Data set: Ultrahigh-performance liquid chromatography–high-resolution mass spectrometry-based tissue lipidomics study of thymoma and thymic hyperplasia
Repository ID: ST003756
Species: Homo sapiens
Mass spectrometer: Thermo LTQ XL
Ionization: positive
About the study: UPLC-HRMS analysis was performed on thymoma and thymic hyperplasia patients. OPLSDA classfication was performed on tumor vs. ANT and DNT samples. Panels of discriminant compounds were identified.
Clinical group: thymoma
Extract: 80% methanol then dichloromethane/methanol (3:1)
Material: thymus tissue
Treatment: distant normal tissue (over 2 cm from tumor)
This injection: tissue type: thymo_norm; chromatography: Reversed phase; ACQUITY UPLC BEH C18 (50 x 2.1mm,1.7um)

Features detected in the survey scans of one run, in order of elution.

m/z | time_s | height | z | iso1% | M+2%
794.559 | 996 | 4.2e3 | - | - | -
236.112 | 996 | 3.3e3 | - | - | -
393.290 | 996 | 3.1e3 | - | - | -
837.772 | 997 | 4.4e3 | - | - | -
1147.364 | 997 | 3.7e3 | - | - | -
726.697 | 997 | 3.4e3 | - | - | -
120.101 | 997 | 2.9e3 | - | - | -
1143.363 | 998 | 2.2e4 | 1 | 94 | 61
1142.362 | 998 | 1.8e4 | - | - | -
800.680 | 998 | 6.5e3 | - | - | -
799.676 | 998 | 6.5e3 | - | - | -
102.129 | 998 | 5.6e3 | - | - | -
938.813 | 998 | 3.5e3 | - | - | -
352.247 | 998 | 3.1e3 | - | - | -
851.708 | 999 | 3.6e4 | 1 | 57 | -
825.693 | 999 | 1.6e4 | - | - | -
867.682 | 999 | 1.4e4 | - | - | -
841.667 | 999 | 7.7e3 | - | - | -
877.792 | 1000 | 1.8e4 | - | - | -
872.712 | 1002 | 7.4e4 | 1 | 63 | 21
899.858 | 1002 | 3.4e4 | 1 | 64 | -
823.744 | 1002 | 3.2e4 | - | - | -
211.691 | 1002 | 1.1e4 | - | - | -
681.481 | 1002 | 6.0e3 | - | - | -
198.636 | 1002 | 5.5e3 | - | - | -
873.840 | 1003 | 4.0e4 | 1 | 32 | -
196.749 | 1003 | 3.5e4 | - | - | -
224.699 | 1003 | 3.2e4 | 2 | 33 | -
198.647 | 1003 | 2.7e4 | - | - | -
872.561 | 1003 | 2.5e4 | 3 | 112 | -
881.757 | 1003 | 2.5e4 | 1 | 57 | -
846.712 | 1003 | 2.2e4 | 1 | 53 | -
873.613 | 1003 | 2.1e4 | - | - | -
873.566 | 1003 | 2.1e4 | 3 | 95 | -
822.767 | 1003 | 1.9e4 | - | - | -
957.864 | 1003 | 1.7e4 | - | - | -
950.791 | 1003 | 1.5e4 | - | - | -
926.769 | 1003 | 1.4e4 | - | - | -
221.411 | 1003 | 1.3e4 | - | - | -
218.320 | 1003 | 1.2e4 | - | - | -
